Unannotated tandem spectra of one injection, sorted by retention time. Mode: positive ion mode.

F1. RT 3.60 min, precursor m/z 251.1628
(251.1620 100.00), (93.0703 25.29), (133.1012 23.47), (169.1222 17.32), (151.1117 15.92), (123.0806 15.88), (85.0653 12.74), (125.0962 12.11), (175.1117 10.86), (233.1532 10.81), (109.0651 9.32), (107.0859 7.93), (99.0445 7.87), (105.0702 7.82), (147.1167 7.35), (111.0807 6.88), (81.0705 6.71), (95.0859 6.69), (157.1010 6.25), (135.0804 5.68), (109.1015 5.60), (215.1429 5.45)

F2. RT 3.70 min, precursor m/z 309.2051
(205.1222 100.00), (99.0444 89.21), (223.1327 80.47), (291.1948 75.73), (309.2093 59.62), (125.0962 41.16), (127.1134 39.82), (107.0859 36.72), (123.0806 36.11), (163.1118 33.64), (109.0650 32.37), (93.0704 26.10), (95.0870 25.54), (273.1884 25.29), (155.1087 23.69), (153.0929 22.58), (137.0961 22.45), (83.0497 21.51), (135.0805 20.67), (81.0705 20.20), (99.0819 19.76), (145.1030 19.54)

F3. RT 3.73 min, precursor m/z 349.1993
(349.1982 100.00), (99.0455 5.58), (125.0962 5.43), (333.2054 4.94), (107.0858 4.35), (149.0960 3.82), (315.1955 3.23), (183.1013 3.21), (135.0805 3.17), (209.1204 3.14), (293.1750 3.07), (95.0859 2.96), (93.0704 2.87), (109.0663 2.84), (189.1301 2.82), (123.0822 2.72), (205.1254 2.65), (81.0705 2.63), (139.0755 2.50), (111.0820 2.49), (145.1031 2.48), (165.0911 2.48)

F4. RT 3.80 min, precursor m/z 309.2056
(99.0445 100.00), (291.1948 99.51), (125.0963 95.90), (309.2091 95.75), (123.0806 90.77), (107.0859 89.16), (127.1119 81.64), (205.1222 72.02), (109.0651 69.38), (93.0703 66.70), (109.1015 65.43), (121.1012 65.33), (99.0809 63.53), (95.0860 60.74), (149.0961 59.96), (133.1013 59.18), (223.1327 54.59), (163.1116 54.44), (167.0702 53.42), (119.0858 52.88), (81.0704 50.54), (275.2047 49.02)

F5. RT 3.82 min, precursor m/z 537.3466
(537.3420 100.00), (137.0597 6.46), (125.0978 5.48), (107.0860 4.59), (89.0602 4.57), (519.3339 4.35), (109.0651 3.26), (123.0806 3.12), (167.0706 3.08), (135.0822 3.05), (227.1316 3.03), (177.0572 3.02), (95.0506 3.00), (95.0870 2.91), (109.1028 2.85), (93.0712 2.83), (153.0930 2.73), (121.1028 2.72), (99.0456 2.68), (143.1087 2.63), (184.0758 2.58), (97.0664 2.57)

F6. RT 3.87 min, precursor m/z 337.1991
(337.1980 100.00), (95.0870 7.92), (123.0805 7.20), (125.0978 6.79), (93.0706 6.62), (107.0859 6.54), (109.0652 6.49), (81.0705 6.36), (183.1017 6.35), (133.1029 6.20), (99.0455 6.02), (307.0967 5.95), (95.0498 5.23), (119.0858 5.16), (109.1016 5.00), (121.1015 4.63), (319.1946 4.21), (147.1189 4.14), (155.1086 4.04), (149.0962 3.96), (111.0822 3.89), (151.1117 3.88)

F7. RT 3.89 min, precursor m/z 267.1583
(267.1566 100.00), (249.1480 28.10), (107.0859 24.23), (209.1170 23.85), (99.0446 23.72), (95.0859 23.46), (93.0703 21.97), (123.0821 21.39), (121.1014 20.89), (81.0705 19.73), (231.1415 18.93), (109.0652 17.33), (125.0963 17.31), (119.0859 17.26), (149.0961 15.64), (111.0806 15.62), (191.1066 14.90), (133.1012 14.79), (109.1015 14.50), (249.1842 14.04), (85.0653 13.72), (109.0288 13.53)

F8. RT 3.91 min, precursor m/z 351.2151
(351.2141 100.00), (107.0859 13.55), (123.0806 13.00), (99.0444 12.68), (95.0861 12.41), (93.0703 12.29), (125.0962 12.05), (333.2106 11.44), (109.0663 11.41), (85.0654 9.95), (95.0495 9.78), (165.0909 9.77), (149.0962 9.70), (121.1028 9.23), (135.0819 9.23), (81.0712 8.78), (209.1204 8.70), (167.1088 8.01), (127.0769 7.98), (133.1013 7.75), (119.0857 7.71), (111.0808 7.29)

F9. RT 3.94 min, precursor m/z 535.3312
(535.3281 100.00), (137.0598 7.54), (309.1667 7.17), (125.0963 7.08), (477.2842 5.66), (419.2421 5.19), (107.0859 4.54), (517.3154 4.19), (251.1253 4.09), (167.0703 4.00), (109.0650 3.95), (123.0803 3.86), (95.0860 3.86), (335.1826 3.75), (227.1265 3.58), (519.3326 3.15), (133.1010 3.15), (109.1016 3.14), (81.0704 3.11), (95.0495 2.95), (379.2094 2.92), (119.0859 2.90)

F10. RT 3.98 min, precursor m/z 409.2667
(409.2642 100.00), (125.0962 61.28), (99.0444 60.21), (123.0806 47.22), (107.0858 46.46), (109.0652 40.23), (85.0654 37.92), (149.0959 36.99), (95.0496 35.25), (95.0860 34.96), (93.0713 34.59), (165.0933 33.59), (81.0705 32.79), (155.1065 30.71), (119.0872 30.54), (121.1014 29.37), (83.0496 27.42), (223.1365 26.44), (109.1015 26.22), (127.1134 25.98), (135.0804 25.49), (163.1117 24.76)

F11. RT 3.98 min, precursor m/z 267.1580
(267.1566 100.00), (249.1481 34.50), (99.0445 33.91), (209.1173 26.88), (107.0858 26.83), (93.0703 22.85), (123.0807 21.57), (109.0287 21.39), (231.1378 20.76), (95.0860 20.36), (81.0704 19.81), (85.0654 19.58), (135.1169 19.13), (191.1068 18.60), (111.0807 18.41), (121.1029 18.35), (245.0694 18.21), (99.0809 17.71), (95.0495 17.35), (109.0651 17.35), (167.1066 16.00), (125.0963 15.58)

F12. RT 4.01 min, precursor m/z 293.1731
(293.1775 100.00), (107.0858 63.33), (95.0859 60.50), (93.0704 59.86), (99.0445 58.94), (123.0807 55.96), (127.1119 48.63), (123.0420 44.60), (111.0808 43.48), (147.1167 41.50), (149.0962 40.09), (109.0651 40.06), (125.0963 38.45), (105.0702 37.79), (275.2051 37.77), (133.1015 36.99), (121.1014 36.84), (99.0809 36.45), (275.1684 35.60), (81.0705 34.94), (119.0871 34.74), (151.1116 33.37)

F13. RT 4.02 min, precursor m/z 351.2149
(351.2142 100.00), (95.0859 11.58), (109.0664 8.59), (99.0455 8.43), (125.0963 8.42), (123.0806 7.92), (107.0870 7.57), (93.0703 7.14), (81.0704 7.06), (333.2110 6.27), (135.0822 5.83), (109.1016 5.63), (111.0808 5.45), (151.1121 5.41), (121.1013 5.34), (85.0661 5.26), (163.1116 5.21), (289.0740 5.20), (119.0871 4.98), (149.0963 4.84), (95.0498 4.58), (183.1019 4.41)

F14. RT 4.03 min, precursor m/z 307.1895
(307.1938 100.00), (245.0694 77.39), (99.0445 72.61), (291.2002 72.07), (123.0806 59.77), (263.0800 55.13), (95.0859 54.20), (107.0859 53.17), (93.0713 50.15), (81.0705 47.83), (95.0496 46.22), (119.0857 42.75), (125.0977 41.92), (135.0804 41.24), (109.0651 39.28), (149.0961 36.33), (289.1843 36.28), (99.0820 35.08), (221.1209 34.72), (193.1253 34.33), (133.1028 33.69), (151.1118 33.45)

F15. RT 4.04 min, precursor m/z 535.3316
(535.3282 100.00), (137.0597 7.99), (125.0961 7.73), (335.1824 6.32), (419.2448 5.26), (477.2864 5.17), (107.0858 5.08), (309.1663 4.26), (517.3207 4.17), (95.0860 4.13), (99.0445 4.04), (393.2266 4.01), (121.1013 3.76), (227.1270 3.74), (123.0808 3.66), (95.0493 3.58), (109.1016 3.56), (97.0651 3.49), (401.2183 3.48), (165.0903 3.45), (379.2083 3.28), (93.0708 3.17)

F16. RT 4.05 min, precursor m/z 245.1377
(125.0962 100.00), (189.1120 84.80), (97.1016 80.88), (124.0870 73.06), (83.0861 25.56), (107.0858 22.11), (227.1274 20.93), (171.1017 17.30), (109.1016 13.11), (81.0704 12.56), (93.0704 11.80), (153.0910 11.10), (115.0757 11.02), (190.1154 10.82), (154.1229 10.10), (121.1013 9.96), (135.0804 9.89), (79.0549 9.82), (126.0996 9.23), (98.1049 8.55), (163.1135 6.15), (83.0505 5.52)

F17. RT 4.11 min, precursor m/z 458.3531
(125.0980 100.00), (377.2684 93.31), (395.2792 81.49), (107.0873 49.90), (99.0457 45.07), (133.1032 42.92), (295.2324 38.79), (441.2484 37.18), (155.1090 35.57), (97.1029 35.13), (109.0666 33.86), (359.2573 33.40), (95.0872 33.30), (378.2720 33.06), (127.1137 31.23), (93.0715 30.66), (121.1031 29.27), (149.0983 28.00), (81.0714 27.42), (123.0823 27.34), (165.0912 26.59), (109.1030 26.15)

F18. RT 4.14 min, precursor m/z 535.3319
(535.3273 100.00), (125.0963 9.95), (419.2412 8.63), (335.1858 8.11), (107.0859 7.32), (137.0595 7.20), (227.1268 6.92), (123.0807 6.47), (477.2813 6.39), (517.3155 5.43), (109.0649 5.36), (309.1679 5.14), (93.0704 5.12), (95.0860 5.05), (177.0542 4.70), (245.1373 4.67), (109.1016 4.63), (135.0807 4.61), (119.0858 4.56), (379.2096 4.56), (121.1015 4.45), (81.0703 4.44)

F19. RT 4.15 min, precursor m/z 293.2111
(151.1116 100.00), (95.0496 72.84), (93.0703 66.46), (107.0858 60.94), (95.0859 60.13), (81.0704 55.13), (109.1015 52.87), (127.1135 51.13), (123.0806 50.44), (275.2049 49.68), (149.0981 47.50), (119.0858 46.85), (99.0808 44.39), (125.0962 41.57), (133.1029 40.33), (105.0703 40.29), (121.1014 39.21), (99.0444 37.53), (155.1086 36.68), (147.1167 33.45), (109.0663 33.33), (163.1116 32.28)

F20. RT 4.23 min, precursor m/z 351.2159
(351.2145 100.00), (95.0870 16.39), (93.0704 14.88), (107.0859 14.26), (125.0962 13.50), (99.0445 13.34), (109.0652 13.28), (123.0806 11.17), (121.1015 11.08), (109.1015 10.78), (81.0705 10.28), (119.0859 9.23), (111.0808 8.63), (95.0498 8.48), (135.0822 7.73), (97.0653 7.53), (167.1069 7.52), (105.0703 7.28), (85.0654 7.27), (333.2077 7.03), (230.1403 6.97), (131.0860 6.87)

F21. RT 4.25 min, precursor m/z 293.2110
(275.2000 100.00), (293.2154 61.28), (151.1117 56.30), (107.0858 46.00), (149.0960 44.12), (95.0859 42.07), (99.0808 42.07), (211.0753 38.38), (119.0857 34.47), (147.1167 34.25), (93.0704 34.20), (81.0704 33.54), (133.1012 32.71), (109.1014 29.54), (276.2033 27.71), (95.0495 27.64), (105.0702 26.83), (125.0962 26.64), (121.1013 25.68), (127.1119 24.24), (109.0652 24.13), (131.0856 22.18)

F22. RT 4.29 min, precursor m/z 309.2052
(99.0444 100.00), (309.2091 83.25), (291.1946 67.53), (95.0860 62.60), (193.1223 52.83), (293.2157 52.73), (93.0703 49.22), (107.0858 49.15), (99.0819 47.44), (119.0858 45.29), (81.0704 44.41), (125.0963 40.43), (275.2048 39.97), (133.1011 39.79), (105.0714 38.35), (109.1027 38.04), (109.0652 37.57), (123.0806 36.89), (155.1065 36.77), (121.1012 33.06), (273.1844 32.57), (149.0961 31.54)

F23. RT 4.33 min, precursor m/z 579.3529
(579.3520 100.00), (463.2663 22.97), (125.0963 21.52), (184.0732 17.49), (437.2513 16.44), (107.0860 15.25), (227.1274 14.89), (363.2142 12.96), (93.0704 12.83), (213.1135 12.57), (189.1121 12.40), (97.1015 12.35), (81.0706 12.18), (95.0857 11.78), (123.0807 11.12), (109.0653 10.69), (521.3090 9.92), (379.2086 9.86), (149.0965 9.78), (133.1013 9.70), (95.0497 9.64), (111.0809 9.58)

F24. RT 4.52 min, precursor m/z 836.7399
(294.2401 100.00), (565.4910 25.46), (295.2433 17.48), (566.4943 10.13), (272.2581 3.77)

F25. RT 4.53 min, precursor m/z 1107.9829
(294.2401 100.00), (565.4910 43.24), (295.2433 15.71), (566.4941 15.67)

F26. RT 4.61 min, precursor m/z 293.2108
(275.2001 100.00), (151.1117 82.28), (107.0858 70.90), (81.0704 61.33), (95.0859 55.22), (149.0960 54.20), (119.0856 49.32), (121.1013 49.29), (95.0496 47.46), (93.0703 47.14), (133.1012 46.39), (125.0963 45.80), (109.1015 44.09), (195.1013 41.67), (105.0703 36.89), (99.0808 36.62), (147.1168 36.43), (137.0978 35.35), (79.0548 34.03), (277.2207 33.94), (99.0445 33.06), (91.0547 32.86)

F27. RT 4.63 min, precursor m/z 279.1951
(125.0598 100.00), (81.0705 79.49), (95.0859 78.71), (109.1015 66.26), (121.1013 54.20), (111.1171 50.49), (93.0703 50.05), (109.0651 48.93), (127.1119 47.95), (107.0858 47.61), (135.1169 46.31), (149.0237 42.41), (133.0650 41.92), (133.1012 41.21), (105.0702 39.55), (149.1326 39.38), (165.0911 36.45), (261.1889 36.04), (99.0809 31.91), (97.0652 31.64), (125.0964 31.62), (137.0961 31.10)

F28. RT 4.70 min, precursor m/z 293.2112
(151.1117 100.00), (293.2155 94.87), (107.0858 56.59), (95.0860 55.22), (81.0704 51.46), (125.0978 49.22), (99.0819 48.85), (277.2208 47.90), (95.0496 47.07), (275.2050 45.80), (93.0703 45.36), (163.1117 43.48), (109.1015 41.43), (195.1014 40.62), (119.0857 39.65), (133.1013 37.55), (121.1013 37.38), (123.0806 32.84), (97.1016 32.23), (149.0982 32.13), (135.1185 31.71), (111.0807 31.05)

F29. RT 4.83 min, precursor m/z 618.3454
(227.1317 100.00), (189.1152 46.51), (125.0980 43.29), (413.2163 41.60), (583.3105 38.06), (123.0824 30.49), (97.1029 25.51), (397.2219 23.55), (153.0934 16.78), (584.3137 16.58), (245.1428 14.69), (95.0872 14.33), (228.1353 14.05), (171.1042 11.98), (81.0714 11.59), (415.2313 11.49), (107.0873 10.66), (414.2204 10.56), (187.0995 9.70), (109.1030 9.58), (395.2059 9.40), (141.0932 9.30)

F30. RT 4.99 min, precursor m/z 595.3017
(337.2734 100.00), (125.0980 38.57), (95.0872 37.63), (407.2121 36.72), (227.1316 30.66), (109.1029 30.10), (81.0714 28.31), (211.0978 27.68), (107.0873 23.73), (97.1028 22.00), (93.0715 21.51), (189.1151 20.30), (83.0871 16.79), (121.1030 16.06), (123.0823 15.65), (133.1032 15.05), (181.0840 14.63), (111.0822 14.43), (119.0874 14.00), (99.0457 12.84), (437.2236 12.61), (135.0824 11.77)

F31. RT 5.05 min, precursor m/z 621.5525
(322.2712 100.00), (323.2744 22.14), (621.5530 10.30), (227.1269 2.03)

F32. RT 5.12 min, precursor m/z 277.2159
(93.0703 100.00), (121.1013 77.83), (135.1168 76.56), (107.0858 67.72), (81.0704 64.40), (95.0860 63.96), (79.0548 48.56), (109.1015 44.43), (149.1324 38.45), (133.1012 38.11), (105.0703 30.13), (149.0253 29.54), (119.0858 28.47), (165.0546 28.44), (147.1167 27.22), (151.1117 25.54), (91.0556 24.21), (221.1173 23.94), (147.0440 21.83), (99.0809 20.31), (161.1324 16.71), (123.1170 16.49)

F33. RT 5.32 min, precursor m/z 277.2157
(81.0705 100.00), (93.0704 85.06), (95.0860 80.47), (107.0859 61.28), (121.1013 52.34), (151.1117 51.07), (135.1169 47.12), (109.1015 45.75), (79.0548 41.43), (235.1689 37.77), (133.1012 37.23), (105.0702 36.60), (95.0496 36.35), (149.0233 34.18), (91.0546 34.01), (119.0858 33.59), (179.1430 28.05), (179.1068 27.37), (99.0809 26.95), (149.1325 26.25), (147.1168 24.80), (81.0341 24.77)

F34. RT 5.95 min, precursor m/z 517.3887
(392.3749 100.00), (393.3767 33.67), (347.3144 19.40), (391.3413 15.59), (89.0602 14.92), (436.4004 9.77), (133.0876 7.86), (437.4103 7.29), (151.0982 5.54), (95.0865 4.80), (195.1249 2.91), (109.1024 2.89), (348.3220 2.42), (85.1023 2.12)

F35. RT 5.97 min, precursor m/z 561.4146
(436.4000 100.00), (391.3414 49.58), (437.4028 33.42), (89.0602 19.42), (392.3443 15.55), (133.0859 13.62), (195.1227 9.15), (435.3669 4.82), (480.4349 3.79), (481.4370 3.25), (85.1027 3.21), (438.4130 3.07), (177.1144 3.03), (436.3172 2.97), (391.2936 2.54)

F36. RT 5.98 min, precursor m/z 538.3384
(413.3234 100.00), (414.3266 29.74), (458.3530 10.63), (457.3496 8.49), (89.0602 7.87), (133.0860 4.84), (415.3293 3.40), (459.3555 2.04)

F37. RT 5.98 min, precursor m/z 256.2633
(76.0406 100.00), (95.0870 33.27), (215.1073 29.70), (83.0870 26.71), (109.1028 23.18), (175.1000 21.84), (149.0845 20.32), (84.0818 19.84), (176.0949 19.60), (85.1024 18.88), (214.1103 15.80), (110.0724 12.36), (136.0881 11.67), (81.0710 10.88), (148.0886 10.52), (122.0724 9.90), (112.0884 9.43), (217.1216 9.30), (109.0768 9.05), (163.0993 9.03), (216.1263 8.86), (173.0838 8.83)

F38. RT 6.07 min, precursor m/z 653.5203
(131.1068 100.00), (501.3849 36.55), (89.0610 30.44), (149.1191 27.08), (85.0773 26.39), (95.0870 22.30), (311.2996 22.22), (145.1235 12.31), (109.1024 11.00), (203.1663 9.83), (447.3504 9.13), (129.0922 8.92), (532.0275 6.92), (488.5126 6.41), (118.9785 6.38), (95.0934 6.02), (135.1276 5.61), (334.8926 5.61), (160.8779 5.49), (118.0250 5.40), (90.1120 4.91)

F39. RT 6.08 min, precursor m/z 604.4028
(480.4281 100.00), (524.4520 90.59), (89.0611 58.30), (133.0862 57.60), (435.3790 35.97), (479.4037 35.19), (85.0774 33.98), (227.1314 33.50), (525.4595 26.86), (125.0977 15.46), (177.1141 15.15), (481.4376 13.42), (177.1292 11.98), (85.1022 10.68), (100.1141 8.92), (83.0868 8.61), (481.1504 8.31), (112.0879 8.01), (151.0966 7.73), (171.1015 7.53), (151.8396 7.41), (211.8642 7.04)

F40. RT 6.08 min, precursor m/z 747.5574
(747.5583 100.00), (747.4276 3.12)

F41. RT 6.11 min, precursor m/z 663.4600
(495.2653 100.00), (439.2028 60.30), (551.3271 55.13), (383.1406 39.53), (607.3911 35.40), (496.2686 35.30), (552.3322 23.77), (327.0775 21.33), (440.2074 20.62), (663.4579 16.49), (608.3950 14.78), (89.0611 12.33), (384.1427 10.64), (133.0861 8.20), (87.0453 5.27), (328.0873 4.46), (497.2802 4.36), (567.4587 4.33), (85.1023 4.07), (177.1140 2.44), (117.0922 2.30), (553.3444 2.12)

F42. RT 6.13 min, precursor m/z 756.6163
(633.4543 100.00), (145.1222 95.85), (89.0604 40.70), (131.1085 33.37), (217.1826 31.40), (163.1352 23.67), (677.4936 22.46), (143.1081 12.63), (447.3506 12.05), (149.1189 10.38), (678.4977 10.29), (85.0772 9.81), (91.9281 8.84), (307.2525 7.23), (704.4203 6.98), (622.5109 6.82), (235.1928 6.66), (203.1663 6.62), (148.1573 6.60), (303.7532 6.34), (489.4780 5.99), (163.8588 5.96)

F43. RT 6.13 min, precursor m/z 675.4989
(675.5013 100.00), (89.0608 8.42), (226.9027 4.19), (117.0926 3.01), (107.0868 3.00), (227.1310 2.96), (81.0709 2.70), (99.0823 2.63), (133.0874 2.61), (126.1032 2.24), (388.4554 2.22), (120.1214 2.18), (85.1026 2.14), (125.0977 2.10), (102.0639 1.93)

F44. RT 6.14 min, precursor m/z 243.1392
(202.1088 100.00), (161.0821 84.08), (226.1801 58.98), (243.1358 54.79), (220.1194 43.14), (179.0935 22.06), (163.0997 17.33), (203.1073 15.83), (136.0887 15.62), (134.0730 15.15), (110.0727 14.86), (180.1771 14.21), (95.0617 13.62), (120.0572 13.21), (175.0992 7.68), (122.0727 7.56), (187.0999 6.77), (176.0947 6.70), (233.9025 6.68), (159.0682 6.45), (163.1496 6.17), (149.0831 6.05)

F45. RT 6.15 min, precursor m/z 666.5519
(145.1223 100.00), (89.0603 24.96), (457.3496 24.40), (133.0877 16.66), (447.3493 6.92), (146.1264 6.75), (85.0770 5.98), (87.0455 5.48), (117.0919 4.61), (87.0928 4.50), (429.8859 3.86), (601.8725 3.82), (115.0768 3.56), (91.0587 3.52), (81.0715 3.31), (373.0004 3.26), (115.9566 3.02), (133.0780 2.97), (83.0869 2.91), (91.9248 2.82), (88.8897 2.51)

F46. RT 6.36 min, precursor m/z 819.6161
(819.6166 100.00), (131.1085 0.89), (89.0611 0.54)

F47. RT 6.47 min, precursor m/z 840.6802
(131.1068 100.00), (149.1192 33.28), (117.0926 31.08), (145.1242 29.74), (203.1675 28.32), (115.0770 23.50), (89.0609 12.74), (447.3525 11.83), (132.1114 9.28), (221.1765 7.56), (175.1344 7.32), (228.2107 7.19), (589.1609 6.87), (233.1781 6.64), (496.9691 6.34), (87.0454 6.02), (109.1022 5.82), (101.0612 5.22), (85.0772 4.72)

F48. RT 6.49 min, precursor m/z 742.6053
(131.1084 100.00), (149.1178 29.52), (89.0610 22.11), (617.4708 21.63), (203.1675 19.37), (145.1240 18.57), (221.1779 16.32), (117.0920 12.11), (101.0610 8.94), (175.1347 8.59), (662.4919 7.20), (132.1115 6.53), (129.0921 5.46), (143.1081 5.18), (447.3528 4.95), (293.2339 4.58), (163.1345 4.38), (275.2266 4.28), (85.0773 4.14), (191.7758 4.13), (109.1022 4.12), (647.4766 3.91)

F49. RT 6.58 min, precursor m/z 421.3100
(421.3095 100.00), (365.2471 15.09), (366.2503 5.41), (309.1848 4.95), (180.9904 2.38), (89.0610 1.82), (310.1941 1.71), (357.2141 1.40), (133.0870 0.62), (85.0773 0.54), (367.2583 0.52)

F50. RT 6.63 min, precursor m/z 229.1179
(188.1082 100.00), (147.0683 64.31), (187.1006 44.87), (188.0940 31.05), (148.0885 29.35), (106.0405 21.67), (149.0823 21.61), (189.1140 20.43), (147.0805 18.37), (161.0820 17.99), (110.0718 17.54), (190.1113 14.86), (146.0730 14.65), (122.0728 13.93), (95.0617 11.29), (148.0751 10.78), (202.1114 10.38), (163.1002 9.92), (81.0459 9.91), (134.0729 9.83), (191.1186 9.38), (173.0844 8.60)

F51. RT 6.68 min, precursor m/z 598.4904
(131.1066 100.00), (149.1190 25.24), (145.1237 21.52), (89.0607 10.67), (203.1667 9.32), (221.1763 8.03), (85.0770 7.11), (133.0871 5.39), (189.7788 5.30), (111.0810 5.29), (310.0609 5.14), (88.0396 4.30)

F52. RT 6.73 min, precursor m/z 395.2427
(395.2416 100.00), (349.2345 42.77), (331.1837 10.47), (350.2423 9.05), (85.0774 7.28), (89.0607 6.76), (130.9314 6.38), (328.1184 6.25), (180.2112 5.73), (91.9235 5.72), (85.1026 5.63), (207.1405 5.54), (86.0956 5.34)

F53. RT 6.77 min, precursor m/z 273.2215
(150.1045 100.00), (104.0721 41.32), (112.0882 23.55), (110.0725 22.33), (232.1584 19.96), (136.0884 19.51), (122.0724 18.64), (201.1668 17.03), (137.0839 15.21), (179.1310 14.30), (109.0772 13.52), (176.0091 13.48), (124.0882 13.34), (177.1144 13.27), (125.0844 13.13), (257.1547 13.11), (111.0931 13.10), (97.0659 13.09), (135.0821 12.84), (191.1309 12.83), (188.0956 12.68), (174.0106 12.29)

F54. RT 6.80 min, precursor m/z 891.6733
(891.6741 100.00), (91.9245 2.54), (193.9463 1.46), (146.8732 1.43), (86.0897 1.43), (89.0611 1.33), (108.1334 1.32)

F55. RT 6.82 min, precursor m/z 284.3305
(284.3306 100.00), (261.8954 13.42), (233.8995 12.72), (238.8814 4.36), (103.0766 4.07), (240.2335 3.34), (243.1383 3.26), (116.9732 2.62), (210.8851 2.43), (110.0723 2.38), (175.0992 2.27), (124.0881 2.22), (253.0891 2.01), (177.1146 1.89), (109.0773 1.76), (136.0889 1.68), (95.0866 1.65), (244.1331 1.58), (204.1273 1.55), (96.0574 1.50), (134.0725 1.47), (85.1022 1.43)

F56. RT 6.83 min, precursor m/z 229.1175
(188.1082 100.00), (147.0683 50.15), (187.0977 42.55), (148.0885 20.39), (188.0938 18.59), (147.0806 18.16), (189.1139 17.61), (106.0405 17.58), (149.0839 16.58), (161.0819 12.88), (110.0717 12.76), (163.0979 11.56), (122.0715 11.31), (190.1091 11.27), (120.0571 9.36), (146.0731 8.64), (148.0750 8.62), (202.1122 8.37), (136.0886 7.82), (173.0845 7.79), (109.0776 7.66), (134.0727 7.56)

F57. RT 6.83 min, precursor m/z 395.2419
(395.2408 100.00), (349.2415 35.50), (349.1990 8.19), (350.2435 7.77), (303.2327 5.66), (91.9240 5.06), (110.0726 4.76), (304.2370 4.32), (89.0610 4.04), (379.6962 3.67), (120.8781 3.62), (226.8774 3.53), (85.0772 3.46), (135.1186 3.33), (104.0575 3.23)

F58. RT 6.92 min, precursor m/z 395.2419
(395.2407 100.00), (349.2345 54.25), (303.2336 7.93), (350.2436 6.34), (349.1946 6.26), (206.1190 4.94), (85.0774 4.89), (112.0885 3.84), (161.8568 3.65), (116.9736 3.52), (209.0856 3.45), (87.0933 3.41), (184.1102 3.05)

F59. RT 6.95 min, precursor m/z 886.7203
(131.1067 100.00), (145.1241 25.37), (149.1194 20.69), (129.0922 10.46), (89.0608 10.17), (203.1659 9.49), (275.2239 7.24), (109.1025 7.16), (117.0924 6.56), (115.1131 6.52), (235.1921 6.41), (447.3552 5.98), (113.0971 5.87), (221.1775 5.74), (293.2359 5.42), (406.4010 5.37), (276.7557 5.30), (330.0290 4.90)

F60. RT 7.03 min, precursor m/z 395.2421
(395.2400 100.00), (349.2414 43.87), (303.2337 12.29), (350.2410 10.31), (349.1958 8.74), (90.9778 6.97), (206.1202 5.23), (280.2188 3.99), (112.0874 3.20), (327.0074 3.11), (391.0157 3.01), (95.0865 2.94), (252.9280 2.82), (89.0608 2.76), (113.0236 2.71)

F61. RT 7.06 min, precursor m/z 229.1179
(188.1082 100.00), (147.0683 53.86), (187.0978 51.56), (189.1135 34.40), (148.0888 31.52), (188.0940 25.17), (147.0805 18.43), (106.0415 18.19), (149.0841 15.45), (110.0728 14.87), (161.0843 14.03), (122.0713 13.94), (134.0729 12.57), (211.1295 11.98), (202.1115 10.52), (173.0843 10.45), (146.0730 9.79), (107.0620 9.66), (95.0619 9.56), (120.0573 9.50), (136.0888 8.62), (124.0885 8.37)

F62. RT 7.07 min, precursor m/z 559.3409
(279.0272 100.00), (222.9646 76.56), (335.0896 17.31), (280.0308 12.93), (204.9575 9.16), (128.9231 8.82), (95.0497 8.68), (127.0226 8.18), (281.0284 7.06), (223.9700 6.01), (261.0213 5.26), (183.0862 5.24), (117.0921 4.20), (149.0971 3.20), (112.0882 2.82), (336.0967 2.01)

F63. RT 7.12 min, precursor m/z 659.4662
(659.4639 100.00), (419.2534 6.36), (491.2824 3.99), (408.3440 1.07), (214.0984 0.98), (237.8069 0.90), (351.2134 0.87), (334.7529 0.83), (492.2941 0.83)

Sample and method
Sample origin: Homo sapiens
Acquired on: Q Exactive
Preparation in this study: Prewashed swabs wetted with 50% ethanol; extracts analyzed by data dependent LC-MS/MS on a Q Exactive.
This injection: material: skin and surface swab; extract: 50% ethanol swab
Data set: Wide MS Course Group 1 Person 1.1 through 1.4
